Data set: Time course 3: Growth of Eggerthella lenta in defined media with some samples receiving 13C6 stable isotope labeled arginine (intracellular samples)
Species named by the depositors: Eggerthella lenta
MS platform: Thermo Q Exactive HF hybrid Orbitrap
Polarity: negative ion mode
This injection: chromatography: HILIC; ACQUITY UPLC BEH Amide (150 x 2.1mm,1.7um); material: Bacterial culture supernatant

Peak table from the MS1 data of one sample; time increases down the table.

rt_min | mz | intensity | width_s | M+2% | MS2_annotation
7.40 | 102.020 | 2.6e5 | 44 | - |
7.40 | 146.922 | 2.6e5 | 28 | 8 |
7.47 | 116.035 | 6.1e5 | 6 | - |
7.47 | 99.926 | 4.1e5 | 14 | - |
7.53 | 190.929 | 2.5e5 | 13 | - |
7.55 | 116.929 | 3.1e6 | 6 | - |
7.58 | 144.923 | 5.4e6 | 3 | - |
7.58 | 112.986 | 2.0e6 | 5 | - |
7.58 | 61.988 | 9.2e5 | 14 | - |
7.62 | 144.923 | 3.6e6 | 6 | - |
7.63 | 248.054 | 3.0e5 | 6 | - |
7.68 | 112.986 | 8.5e6 | 6 | 1 |
7.68 | 180.973 | 4.4e5 | 7 | - | C3HF3NaO4-
7.69 | 248.961 | 8.4e5 | 7 | 2 |
7.69 | 215.997 | 7.5e5 | 7 | - |
7.69 | 316.948 | 6.8e5 | 7 | 2 |
7.69 | 384.936 | 5.0e5 | 6 | 3 |
7.69 | 260.994 | 4.5e5 | 6 | - |
7.69 | 172.007 | 3.8e5 | 6 | - |
7.69 | 452.923 | 3.6e5 | 6 | 4 |
7.70 | 332.068 | 5.8e5 | 6 | - |
7.70 | 378.073 | 5.7e5 | 6 | 2 |
7.70 | 114.056 | 3.7e5 | 4 | 6 |
7.71 | 116.072 | 3.1e6 | 6 | - |
7.71 | 117.019 | 1.7e6 | 56 | - |
7.71 | 128.035 | 1.5e6 | 63 | - |
7.71 | 116.035 | 8.3e5 | 19 | - |
7.72 | 376.058 | 9.1e5 | 6 | - |
7.72 | 445.116 | 7.5e5 | 4 | - |
7.72 | 330.052 | 7.4e5 | 6 | 2 |
7.72 | 374.042 | 3.0e5 | 4 | - |
7.73 | 114.056 | 4.4e5 | 4 | 5 |
7.73 | 447.132 | 3.4e5 | 4 | - |
7.75 | 61.988 | 5.2e5 | 4 | - |
7.76 | 99.926 | 3.2e5 | 3 | - |
7.80 | 132.067 | 4.0e5 | 7 | - | C5H10NO3-
7.82 | 175.072 | 1.0e6 | 13 | 1 | C6H11N2O4-
7.82 | 99.926 | 3.3e5 | 4 | - |
7.82 | 257.995 | 2.9e5 | 10 | 40 |
7.83 | 112.986 | 1.5e6 | 9 | - |
7.83 | 173.926 | 8.1e5 | 29 | 3 |
7.83 | 147.030 | 3.5e5 | 12 | - |
7.84 | 91.004 | 2.9e6 | 21 | - |
7.84 | 175.018 | 9.9e5 | 4 | 4 |
7.86 | 113.926 | 2.4e5 | 6 | - |
7.87 | 61.988 | 1.0e6 | 7 | - |
7.88 | 116.035 | 6.7e5 | 6 | - |
7.89 | 116.921 | 6.2e5 | 23 | - |
7.90 | 99.926 | 3.6e5 | 7 | - |
7.90 | 101.934 | 3.3e5 | 32 | - |
7.90 | 113.926 | 2.7e5 | 5 | - |
7.95 | 134.895 | 5.3e5 | 20 | - |
7.95 | 199.969 | 2.9e5 | 3 | - |
8.02 | 100.934 | 2.6e6 | 13 | - |
8.02 | 190.929 | 3.8e5 | 27 | - |
8.03 | 115.921 | 4.7e6 | 12 | 5 |
8.03 | 117.019 | 7.5e5 | 6 | - |
8.03 | 116.035 | 6.2e5 | 5 | - |
8.03 | 194.906 | 3.3e5 | 23 | - |
8.03 | 113.926 | 2.5e5 | 7 | - |
8.07 | 91.004 | 2.8e6 | 8 | - |
8.13 | 146.966 | 1.2e6 | 23 | - |
8.13 | 117.019 | 7.3e5 | 4 | - |
8.16 | 99.926 | 3.0e5 | 7 | - |
8.17 | 116.929 | 2.2e6 | 10 | - |
8.17 | 105.019 | 2.0e6 | 2 | - | C3H5O4-
8.17 | 175.072 | 1.7e6 | 7 | - | C6H11N2O4-
8.17 | 112.986 | 1.1e6 | 2 | - |
8.17 | 147.030 | 9.3e5 | 7 | - | 2-Hydroxyglutaric acid, C5H8O5 [M-H]-
8.17 | 200.974 | 5.9e5 | 9 | - |
8.17 | 149.046 | 5.0e5 | 7 | - |
8.17 | 132.067 | 4.1e5 | 7 | - |
8.18 | 118.051 | 8.3e7 | 4 | 1 | C4H8NO3-
8.18 | 155.976 | 3.3e5 | 5 | - |
8.19 | 105.019 | 1.4e6 | 4 | - | C3H5O4-
8.19 | 72.009 | 6.5e5 | 2 | - |
8.20 | 118.051 | 1.2e8 | 3 | 1 | C4H8NO3-
8.20 | 119.054 | 5.4e6 | 4 | - |
8.20 | 74.025 | 3.2e6 | 3 | - |
8.20 | 186.038 | 1.0e6 | 9 | - |
8.20 | 117.019 | 9.0e5 | 8 | - |
8.20 | 116.035 | 7.1e5 | 15 | - |
8.20 | 237.109 | 4.3e5 | 3 | - |
8.20 | 217.976 | 3.7e5 | 6 | - |
8.20 | 409.079 | 2.5e5 | 5 | - |
8.21 | 259.091 | 1.6e6 | 6 | - |
8.21 | 290.021 | 7.4e5 | 5 | - |
8.21 | 302.021 | 5.4e5 | 5 | - |
8.21 | 337.034 | 3.8e5 | 7 | - |
8.23 | 61.988 | 1.9e6 | 14 | - |
8.23 | 116.929 | 1.8e6 | 33 | - |
8.23 | 258.979 | 1.8e6 | 7 | - |
8.23 | 100.934 | 1.8e6 | 24 | - |
8.23 | 232.931 | 9.7e5 | 13 | - |
8.23 | 229.937 | 5.0e5 | 13 | - |
8.24 | 231.932 | 1.0e7 | 13 | - |
8.24 | 187.942 | 1.9e6 | 13 | - |
8.24 | 203.029 | 6.8e5 | 8 | - |
8.24 | 99.926 | 2.6e5 | 5 | - |
8.27 | 115.921 | 2.0e6 | 5 | - |
8.27 | 128.035 | 8.7e5 | 4 | - |
8.27 | 233.930 | 2.6e5 | 12 | - |
8.28 | 173.926 | 5.3e5 | 22 | - |
8.30 | 117.019 | 8.5e5 | 4 | - |
8.31 | 105.019 | 5.8e5 | 7 | - | C3H5O4-
8.32 | 61.988 | 1.3e6 | 4 | - |
8.32 | 128.036 | 5.1e5 | 6 | - |
8.33 | 173.093 | 9.5e5 | 4 | - |
8.36 | 61.988 | 8.3e5 | 3 | - |
8.38 | 61.988 | 1.1e6 | 3 | - |
8.38 | 117.019 | 7.6e5 | 12 | - |
8.38 | 116.921 | 2.7e5 | 19 | - |
8.42 | 325.017 | 7.2e5 | 4 | 9 | C9H13N2O7S2-
8.44 | 134.895 | 2.6e5 | 18 | - |
8.47 | 61.988 | 1.2e6 | 5 | - |
8.48 | 146.966 | 1.3e6 | 16 | - |
8.52 | 216.110 | 3.4e5 | 4 | - | C7H14N5O3-
8.53 | 145.062 | 5.2e6 | 5 | 1 |
8.53 | 213.049 | 3.0e5 | 4 | - |
8.57 | 112.986 | 7.6e5 | 8 | - |
8.58 | 61.988 | 2.0e6 | 3 | - |
8.58 | 167.980 | 7.0e5 | 4 | 6 | C3H6NO3S2-
8.58 | 175.072 | 3.7e5 | 8 | - |
8.58 | 105.019 | 3.5e5 | 11 | - |
8.59 | 104.035 | 5.1e7 | 4 | 1 |
8.59 | 105.039 | 1.8e6 | 4 | - |
8.59 | 175.018 | 1.8e6 | 4 | 4 |
8.59 | 74.025 | 1.3e6 | 4 | - |
8.59 | 172.023 | 6.1e5 | 8 | - |
8.59 | 217.064 | 3.8e5 | 4 | - |
8.59 | 209.078 | 3.7e5 | 3 | - |
8.59 | 273.990 | 3.3e5 | 5 | - |
8.59 | 72.009 | 2.9e5 | 4 | - |
8.59 | 147.030 | 2.7e5 | 6 | - |
8.60 | 231.060 | 1.7e6 | 6 | 1 |
8.60 | 343.995 | 1.7e6 | 4 | 2 |
8.60 | 261.989 | 4.0e5 | 6 | - |
8.61 | 309.003 | 3.2e5 | 6 | 26 |
8.62 | 61.988 | 1.9e6 | 5 | - |
8.62 | 244.963 | 1.1e6 | 7 | - |
8.62 | 96.970 | 3.0e5 | 6 | - |
8.63 | 91.004 | 3.1e6 | 7 | - |
8.65 | 118.051 | 1.0e6 | 9 | - |
8.65 | 117.019 | 8.4e5 | 11 | - |
8.65 | 189.013 | 8.4e5 | 5 | - |
8.65 | 116.035 | 6.5e5 | 8 | - |
8.65 | 186.958 | 3.7e5 | 5 | - |
8.66 | 100.934 | 1.0e6 | 8 | - |
8.66 | 128.035 | 8.2e5 | 10 | - |
8.67 | 146.966 | 1.4e6 | 6 | - |
8.71 | 112.986 | 8.1e5 | 7 | - |
8.72 | 146.046 | 5.1e5 | 3 | - | C5H8NO4-
8.73 | 173.926 | 5.3e5 | 8 | - |
8.74 | 361.022 | 2.8e5 | 2 | - |
8.75 | 91.004 | 3.3e6 | 9 | - |
8.75 | 135.030 | 1.6e6 | 22 | - | Threonic acid, C4H8O5 [M-H]-
8.75 | 100.934 | 1.4e6 | 3 | - |
8.75 | 165.041 | 3.3e5 | 29 | - | C5H9O6-
8.76 | 174.132 | 2.9e6 | 4 | - |
8.76 | 174.081 | 9.7e5 | 6 | - |
8.76 | 131.057 | 8.4e5 | 4 | - |
8.78 | 349.184 | 4.9e7 | 4 | 2 | C12H25N6O6-
8.78 | 87.297 | 4.5e5 | 4 | - |
8.78 | 132.923 | 2.5e5 | 4 | - |
8.79 | 174.088 | 2.6e8 | 5 | 1 |
8.79 | 131.083 | 1.1e8 | 4 | - | C5H11N2O2-
8.79 | 175.085 | 2.7e6 | 5 | - |
8.79 | 157.062 | 1.6e6 | 5 | - | C6H9N2O3-
8.79 | 132.080 | 7.1e5 | 4 | - |
8.79 | 274.014 | 5.3e5 | 8 | - |
8.79 | 87.298 | 4.4e5 | 4 | - |
8.79 | 212.013 | 3.6e5 | 8 | - |
8.79 | 220.094 | 3.5e5 | 4 | - |
8.80 | 118.051 | 7.2e5 | 5 | - |
8.81 | 91.004 | 3.1e6 | 6 | - |
8.81 | 132.086 | 2.3e6 | 3 | - |
8.83 | 117.019 | 9.8e5 | 8 | - |
8.83 | 116.035 | 8.1e5 | 11 | - |
8.83 | 174.049 | 6.4e5 | 3 | - |
8.84 | 361.022 | 3.0e5 | 11 | - |
8.85 | 237.084 | 8.9e5 | 15 | - |
8.85 | 371.166 | 7.6e5 | 9 | - | C12H24N6NaO6-
8.86 | 61.988 | 8.4e5 | 5 | - |
8.88 | 173.926 | 5.8e5 | 22 | - |
8.93 | 231.932 | 3.1e6 | 25 | - |
8.93 | 112.986 | 6.9e5 | 6 | - |
8.95 | 187.942 | 5.7e5 | 25 | - |
8.98 | 112.986 | 7.7e5 | 3 | - |
8.98 | 242.076 | 3.0e5 | 19 | - |
9.00 | 118.051 | 3.7e5 | 5 | - |
9.03 | 61.988 | 1.1e6 | 8 | - |
9.03 | 118.051 | 5.5e5 | 12 | - |
9.04 | 100.934 | 9.6e5 | 14 | - |
9.12 | 115.921 | 1.7e6 | 24 | - |
9.12 | 116.929 | 1.3e6 | 23 | - |
9.12 | 61.988 | 1.2e6 | 5 | - |
9.12 | 112.986 | 8.8e5 | 13 | - |
9.12 | 117.019 | 8.3e5 | 25 | - |
9.12 | 116.035 | 6.8e5 | 17 | - | C4H6NO3-
9.13 | 350.049 | 5.9e5 | 4 | 10 |
